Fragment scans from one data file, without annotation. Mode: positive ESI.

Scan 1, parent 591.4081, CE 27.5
591.4083 [100] 335.2587 [1] 313.2737 [2] 261.2217 [1] 105.0705 [1]
95.0862 [1] 93.0704 [1] 83.0863 [1] 81.0705 [2] 79.0550 [1]
71.0863 [1] 69.0707 [1] 67.0551 [1] 57.0707 [1] 55.0553 [1]

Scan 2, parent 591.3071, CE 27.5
591.3069 [100] 559.2805 [57] 543.2495 [2] 515.2170 [8] 381.1805 [3]
285.1125 [5] 271.0967 [3] 270.0887 [3] 267.1025 [2] 254.0945 [2]
253.0836 [2] 241.0863 [2] 232.1334 [3] 230.1178 [30] 225.0912 [2]
215.0949 [2] 214.0865 [5] 202.0865 [15] 201.0785 [2] 159.0782 [3]
149.0574 [2] 131.0835 [3]

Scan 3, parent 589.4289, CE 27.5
589.4290 [100]

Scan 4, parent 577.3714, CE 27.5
577.3716 [100] 559.3679 [1] 541.1390 [1] 378.8958 [1] 364.1787 [1]
353.2039 [1] 295.0603 [1] 133.1016 [1] 107.0865 [1] 105.0703 [1]
95.0861 [1] 93.0702 [1] 91.0550 [1] 87.0691 [1] 81.0705 [2]
79.0549 [1] 77.9617 [1] 71.0497 [1] 67.0550 [1] 55.0552 [1]

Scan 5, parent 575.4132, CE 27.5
575.4131 [100] 87.0448 [1] 69.4504 [1] 57.0707 [1]

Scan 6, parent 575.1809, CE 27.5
557.1274 [3] 443.0996 [3] 365.0651 [3] 324.1014 [100] 311.0554 [5]
307.0746 [23] 289.0647 [5] 264.0801 [7] 247.0540 [7] 236.0376 [12]
235.0535 [4] 218.0271 [3] 208.0430 [21] 207.0588 [8] 206.0273 [19]
192.0478 [12] 190.0323 [18] 178.0323 [38] 162.0374 [10] 159.0678 [3]
149.0059 [4] 55.0188 [3]

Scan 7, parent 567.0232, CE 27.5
567.0255 [58] 549.0133 [43] 460.9972 [5] 443.0254 [55] 425.0124 [32]
401.0142 [12] 318.9860 [6] 316.9884 [13] 303.0106 [6] 302.0121 [5]
301.0105 [100] 300.9775 [7] 298.9781 [9] 284.0012 [5] 283.0001 [97]
277.0105 [18] 276.9763 [5] 274.9772 [7] 258.9999 [31] 256.9673 [5]
240.9893 [8] 235.0003 [4]

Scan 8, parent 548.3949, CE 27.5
548.3944 [100] 474.3580 [20] 386.2690 [9] 368.2585 [13] 340.2644 [4]
324.2697 [2] 216.1752 [3] 202.1593 [3] 184.0734 [87] 146.0964 [3]
125.0001 [18] 118.0652 [2] 104.1075 [4] 98.9846 [2] 86.0971 [26]
71.0739 [2] 60.0817 [5]

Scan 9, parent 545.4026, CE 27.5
545.4028 [100] 527.3712 [1] 267.1603 [1] 227.1282 [1] 157.1015 [1]
145.1013 [1] 135.1169 [1] 133.1006 [1] 121.1017 [1] 119.0861 [1]
109.1015 [1] 107.0861 [1] 105.0705 [1] 95.0862 [1] 95.0496 [1]
93.0705 [1] 91.0548 [1] 81.0705 [2] 81.0342 [1] 79.0549 [1]
67.0551 [2] 55.0550 [1]

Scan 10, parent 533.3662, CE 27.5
533.3663 [100] 95.0861 [1] 93.0706 [1] 91.0548 [1] 81.0707 [1]
59.0498 [1]

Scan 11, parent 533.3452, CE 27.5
533.3453 [100] 515.3610 [1] 483.3284 [1] 305.8057 [1] 253.1284 [1]
195.0028 [1] 136.8248 [1] 105.0695 [1] 95.0860 [1] 93.0703 [1]
81.0706 [1] 79.0550 [1] 67.0549 [1] 55.0672 [1] 55.0549 [1]

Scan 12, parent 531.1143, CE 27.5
271.0603 [100] 153.0184 [5] 119.0496 [2]

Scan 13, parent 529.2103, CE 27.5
493.2337 [100] 491.2182 [19] 462.1894 [3] 460.1771 [8] 428.1501 [5]
427.1028 [10] 409.0926 [4] 391.0802 [3] 365.0542 [14] 349.0705 [4]
325.0711 [7] 299.1274 [4] 295.0604 [14] 267.1018 [10] 239.1067 [3]
237.0913 [3] 235.0753 [3] 211.0753 [3] 178.0868 [7] 164.0708 [65]
137.0600 [9] 98.9760 [4]

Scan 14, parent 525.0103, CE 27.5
525.0130 [80] 507.0009 [8] 443.0214 [5] 441.9921 [4] 440.9893 [4]
419.0241 [6] 402.0131 [4] 401.0107 [100] 383.0000 [31] 359.0011 [14]
316.9894 [10] 301.0106 [28] 298.9784 [6] 283.0000 [33] 277.0087 [61]
274.9788 [6] 258.9984 [80] 240.9880 [10] 234.9998 [4] 134.9967 [8]
116.9862 [30] 98.9759 [66]

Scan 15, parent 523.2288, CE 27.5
523.2283 [38] 361.1842 [6] 344.1728 [7] 343.1655 [100] 326.1387 [14]
314.1387 [23] 297.1130 [13] 295.0948 [9] 294.1126 [18] 283.0967 [12]
280.0976 [9] 274.1208 [8] 272.1051 [6] 271.0977 [7] 265.0874 [16]
263.0706 [13] 253.0863 [9] 241.0862 [8] 239.0712 [6] 235.0762 [7]
211.0761 [9] 58.0661 [7]

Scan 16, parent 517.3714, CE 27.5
517.3714 [100] 69.2995 [1] 57.0707 [1]

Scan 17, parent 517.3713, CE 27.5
517.3715 [100] 71.0862 [1] 57.0707 [1]

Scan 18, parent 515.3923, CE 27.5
515.3925 [100] 71.0637 [1]

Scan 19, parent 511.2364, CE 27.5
511.2367 [100] 427.1030 [1] 349.1833 [11] 349.0719 [1] 321.0755 [1]
295.0604 [1] 167.0703 [1]

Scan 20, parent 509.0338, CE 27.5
509.0338 [18] 444.0242 [20] 443.0228 [4] 426.0132 [12] 425.0118 [3]
403.0451 [18] 385.0326 [21] 303.0096 [4] 302.0120 [13] 301.0105 [11]
284.9989 [5] 284.0012 [14] 283.0001 [13] 277.0100 [3] 262.0315 [4]
261.0309 [100] 260.0018 [4] 258.9999 [6] 243.0202 [13] 219.0202 [19]
177.0098 [9] 119.0193 [3]

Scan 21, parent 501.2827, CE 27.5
501.2827 [100] 451.1821 [1] 445.2534 [1] 285.3480 [1] 63.0158 [1]

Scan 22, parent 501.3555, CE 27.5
457.3659 [76] 400.6904 [12] 229.1838 [12] 219.0635 [100] 207.0641 [27]
175.0737 [15] 157.0633 [17]

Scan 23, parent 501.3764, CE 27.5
501.3765 [100]

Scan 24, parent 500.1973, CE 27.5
88.1127 [100] 71.0864 [18]

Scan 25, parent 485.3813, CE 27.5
485.3818 [100] 440.4155 [1] 312.3007 [1] 284.2651 [1] 164.0743 [1]
133.1007 [1] 102.0917 [1] 88.0760 [1] 71.0863 [1] 67.0552 [1]
57.0707 [1]

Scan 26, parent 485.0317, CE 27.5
460.9988 [79] 443.0234 [69] 442.9814 [39] 425.0143 [58] 318.9868 [55]
317.9909 [13] 316.9883 [30] 302.0120 [14] 301.0109 [88] 300.9759 [49]
298.9779 [24] 284.9987 [12] 284.0019 [15] 283.0001 [100] 277.0101 [24]
276.9761 [32] 274.9769 [17] 261.0306 [16] 258.9998 [35] 258.9654 [21]
256.9667 [13] 98.9759 [20]

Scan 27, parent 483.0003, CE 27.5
483.0029 [9] 458.9995 [82] 440.9895 [91] 422.9771 [8] 416.9886 [11]
359.0011 [8] 316.9883 [100] 301.0102 [13] 298.9777 [87] 292.9879 [7]
283.0001 [13] 277.0105 [9] 274.9776 [63] 258.9987 [8] 256.9671 [41]
250.9781 [7] 234.9979 [8] 232.9670 [16] 214.9565 [8] 174.9766 [6]
116.9863 [7] 98.9760 [13]

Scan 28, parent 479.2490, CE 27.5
479.2489 [100] 461.2381 [11] 292.1388 [5] 287.1338 [34] 274.1279 [4]
269.1234 [73] 251.1128 [60] 243.1440 [11] 239.1128 [8] 233.1016 [7]
225.1334 [11] 221.1021 [8] 215.1129 [5] 213.0968 [6] 201.0602 [3]
197.1023 [8] 195.0866 [8] 187.0814 [6] 173.0659 [4] 169.0712 [6]
155.0554 [6] 77.0090 [3]

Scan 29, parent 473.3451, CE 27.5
473.3452 [100]

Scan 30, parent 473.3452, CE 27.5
473.3452 [100] 339.2805 [1] 134.9826 [1] 71.0862 [1] 69.8808 [1]

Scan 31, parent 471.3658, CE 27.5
471.3660 [100]

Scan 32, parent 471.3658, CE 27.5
471.3659 [100]

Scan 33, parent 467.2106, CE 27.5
467.2104 [100] 305.1573 [11] 69.4231 [1]

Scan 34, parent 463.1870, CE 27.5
463.1858 [100] 445.1768 [4] 420.1452 [3] 402.1355 [1] 400.1183 [1]
331.0960 [1] 301.1263 [3] 300.1223 [1] 287.0542 [1] 269.1366 [6]
268.1336 [2] 254.1124 [2] 253.1098 [1] 176.1070 [1] 165.0745 [2]
164.0708 [4] 70.0662 [1] 58.0660 [49]

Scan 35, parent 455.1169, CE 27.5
455.1164 [100] 380.9947 [1] 208.9725 [5] 202.8915 [2] 116.8915 [2]
114.8934 [8] 112.8961 [67] 94.9302 [2]

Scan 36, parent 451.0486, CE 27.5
451.0488 [100] 433.0353 [1] 391.0256 [1] 251.7923 [1] 202.8982 [1]
164.0700 [1] 154.8084 [1] 145.1477 [1] 123.0446 [1] 71.0953 [1]
69.9377 [3]

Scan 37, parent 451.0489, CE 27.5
451.0487 [100] 330.9969 [1] 317.7260 [1] 289.1262 [1] 263.0071 [2]
248.9909 [1] 237.0278 [2] 189.0257 [1] 186.9903 [1] 172.9762 [1]
164.0702 [1] 137.0599 [4] 134.0203 [1] 128.9854 [1] 114.1010 [1]
101.0091 [1] 98.9757 [5] 95.9681 [1] 91.0549 [1] 56.9656 [4]

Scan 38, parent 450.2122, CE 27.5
450.2138 [40] 330.1703 [100] 330.0691 [5] 312.1591 [20] 300.0581 [6]
298.1439 [54] 282.1489 [14] 282.1129 [5] 280.1335 [56] 270.1491 [30]
268.1338 [4] 267.1265 [6] 266.1175 [7] 265.1102 [5] 264.1022 [22]
255.1259 [12] 254.1184 [8] 242.1176 [12] 240.1023 [10] 239.1313 [4]
238.1224 [4] 236.1075 [7]

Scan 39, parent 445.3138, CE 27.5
445.3141 [100] 184.0740 [1] 119.0857 [1] 105.0701 [1] 95.0861 [1]
81.0703 [1] 79.0549 [1] 67.0549 [1]

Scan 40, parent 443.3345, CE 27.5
443.3348 [100] 69.3951 [1]

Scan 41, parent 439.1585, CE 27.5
439.1577 [100] 421.0924 [1] 325.0705 [1] 307.0604 [1] 277.0963 [1]
207.0542 [1] 163.0275 [1] 138.0633 [1] 137.0601 [1] 136.0620 [1]
121.0283 [1] 120.0812 [1] 98.9757 [1] 92.0581 [1] 91.0549 [1]
85.0291 [1] 84.0815 [1] 70.0657 [1] 70.0158 [1] 70.0119 [1]
69.0341 [1] 56.9658 [1]

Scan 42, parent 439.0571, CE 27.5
361.0257 [100] 301.0047 [16] 275.0257 [15] 239.0033 [14] 231.0361 [15]
213.0248 [41] 195.0136 [19] 189.0243 [21] 187.0452 [24] 172.9934 [11]
171.0138 [15] 169.0348 [18] 163.0462 [12] 161.0299 [10] 145.0347 [69]
143.0186 [12] 133.0348 [12] 127.0244 [15] 119.0192 [45] 117.0400 [24]
101.0087 [22] 96.9224 [18]

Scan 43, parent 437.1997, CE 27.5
437.1995 [100] 275.1466 [11] 84.0814 [1] 70.0659 [1]

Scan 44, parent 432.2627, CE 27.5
432.2659 [3] 358.2018 [3] 320.1866 [5] 313.0707 [5] 302.1774 [6]
283.0598 [7] 274.1805 [6] 184.0735 [100] 177.0786 [7] 164.0706 [4]
137.0599 [7] 125.0001 [22] 104.1076 [5] 98.9847 [4] 93.0705 [4]
91.0547 [3] 86.0971 [35] 81.0705 [3] 79.0549 [3] 71.0738 [4]
67.0551 [4] 60.0817 [7]

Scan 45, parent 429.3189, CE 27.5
429.3190 [100] 139.0424 [1] 69.2062 [2]

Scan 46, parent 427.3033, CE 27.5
427.3018 [100] 393.0443 [1] 175.0144 [1] 127.0499 [1] 114.8433 [1]
109.1017 [1] 71.0862 [1]

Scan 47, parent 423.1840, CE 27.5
423.1840 [100] 261.1311 [10] 69.2184 [1]

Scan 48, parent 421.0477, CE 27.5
361.0251 [39] 301.0043 [22] 275.0252 [24] 239.0033 [14] 231.0355 [25]
217.0195 [17] 213.0245 [47] 195.0140 [20] 189.0247 [40] 187.0453 [57]
171.0138 [21] 169.0346 [38] 163.0448 [16] 161.0299 [18] 159.0503 [23]
145.0348 [100] 135.0504 [13] 133.0348 [19] 127.0241 [18] 119.0192 [65]
117.0400 [25] 101.0088 [37]

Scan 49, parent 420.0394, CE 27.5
415.0922 [15] 415.0353 [90] 397.0816 [21] 397.0229 [70] 337.0019 [13]
318.9917 [12] 313.0016 [23] 294.9918 [40] 280.9763 [17] 278.9973 [9]
270.9917 [100] 256.9762 [17] 252.9810 [20] 240.9821 [10] 228.9812 [16]
217.0198 [13] 175.0088 [10] 173.0298 [17] 161.0298 [13] 155.0190 [18]
143.0190 [14] 101.0088 [10]

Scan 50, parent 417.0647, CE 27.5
375.0553 [4] 358.0457 [2] 357.0435 [97] 319.0288 [4] 301.0171 [100]
283.0048 [3] 240.9962 [5] 231.0118 [3] 222.9851 [5] 216.9962 [2]
213.0010 [36] 201.0009 [7] 198.9856 [23] 196.9701 [3] 194.9907 [14]
182.9906 [15] 180.9749 [9] 174.9855 [11] 156.9749 [26] 138.9642 [6]
109.0288 [3]

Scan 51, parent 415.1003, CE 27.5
415.1004 [100] 390.3335 [4] 329.0398 [8] 273.0708 [4] 226.9720 [38]
208.9630 [5] 201.8234 [4] 150.9563 [4] 136.9400 [17] 109.0288 [6]
65.9370 [3]

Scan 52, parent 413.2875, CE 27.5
413.2849 [100] 367.2839 [1] 267.7292 [1] 175.0455 [4] 173.2199 [1]
129.0536 [1] 109.1012 [1] 88.0511 [1]

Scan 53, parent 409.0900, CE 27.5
409.0898 [67] 383.0996 [6] 365.0909 [39] 341.0912 [61] 325.0709 [7]
323.0805 [100] 295.0604 [16] 237.0284 [31] 221.0486 [18] 219.0177 [39]
201.0070 [7] 197.0493 [8] 179.0386 [17] 158.9963 [10] 143.0015 [7]
128.9863 [11] 116.9862 [12] 112.9912 [5] 110.9756 [21] 98.9759 [52]
84.9602 [7] 56.9657 [14]

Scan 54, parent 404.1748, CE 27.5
404.1747 [85] 344.1538 [8] 276.0547 [14] 268.1225 [3] 253.0386 [72]
244.1221 [7] 238.0149 [2] 235.0279 [65] 226.1116 [22] 220.0044 [3]
158.0127 [2] 140.0019 [6] 137.0598 [47] 134.9967 [14] 122.0366 [5]
116.9863 [51] 98.9759 [100] 71.9527 [3] 56.9657 [15]

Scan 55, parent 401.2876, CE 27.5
401.2878 [100] 373.1066 [1] 358.0848 [1] 343.0605 [1] 339.3454 [1]
102.0917 [1] 93.0703 [1] 88.0763 [2] 70.0660 [1] 69.8829 [1]
69.8788 [1] 55.0550 [1]

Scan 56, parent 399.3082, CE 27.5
399.3083 [100] 69.7756 [1]

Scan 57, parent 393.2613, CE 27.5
393.2613 [100] 333.1725 [1] 265.7747 [1] 163.0751 [1] 91.0550 [1]
79.0547 [1] 69.9804 [2]

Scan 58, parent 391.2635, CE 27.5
391.2611 [100] 373.2520 [19] 209.1325 [17] 207.1169 [16] 171.1171 [18]
169.1015 [20] 157.1012 [30] 149.0235 [25] 145.1013 [38] 143.0857 [25]
131.0855 [19] 121.1016 [19] 119.0859 [40] 107.0859 [17] 105.0704 [49]
95.0861 [19] 95.0498 [35] 93.0704 [35] 91.0548 [30] 81.0706 [35]
79.0550 [20] 67.0550 [18]

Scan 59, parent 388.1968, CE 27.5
88.1127 [100] 71.0863 [18]

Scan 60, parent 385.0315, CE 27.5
385.0326 [21] 367.0202 [2] 301.0105 [4] 282.9994 [4] 279.0061 [10]
278.0097 [3] 277.0082 [11] 262.0314 [4] 261.0305 [100] 260.9972 [10]
259.9991 [3] 258.9981 [11] 243.0199 [12] 219.0200 [23] 217.0408 [4]
201.0093 [3] 177.0096 [14] 134.9968 [4] 119.0193 [5] 116.9863 [14]
101.0088 [3] 98.9758 [29]

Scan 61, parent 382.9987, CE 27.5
383.0011 [3] 360.0005 [3] 317.9903 [2] 303.0091 [8] 301.0109 [3]
284.9982 [8] 283.0009 [4] 277.0084 [75] 261.0308 [2] 260.9990 [2]
258.9980 [73] 240.9865 [6] 234.9981 [2] 216.9892 [2] 134.9967 [11]
116.9863 [43] 98.9759 [100] 97.0288 [3] 56.9657 [6]

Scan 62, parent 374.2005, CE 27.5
374.2010 [5] 356.1902 [17] 351.1846 [31] 334.1785 [2] 333.1739 [100]
331.1586 [2] 315.1632 [53] 303.1276 [3] 263.0957 [6] 150.1123 [2]
146.9966 [6] 143.0018 [2] 138.0630 [2] 137.0599 [5] 128.9862 [13]
110.9758 [13] 97.9678 [3] 84.9602 [2] 71.9527 [5] 56.9657 [23]

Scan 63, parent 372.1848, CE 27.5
372.1848 [31] 367.1797 [8] 349.1688 [91] 331.1581 [100] 261.1021 [6]
255.0904 [5] 243.0908 [10] 225.0431 [4] 217.0757 [4] 185.0488 [4]
173.0485 [5] 171.0328 [5] 146.9965 [4] 137.0593 [5] 128.9862 [6]
110.9759 [5] 98.9757 [4] 91.0547 [3] 87.0448 [6] 79.0550 [16]
71.9526 [4] 56.9657 [32]

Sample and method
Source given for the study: Erythrina variegata
Instrument: Q Exactive
Study: Reference metabolome of Erythrina variegata, several tissues, redundant spectra removed
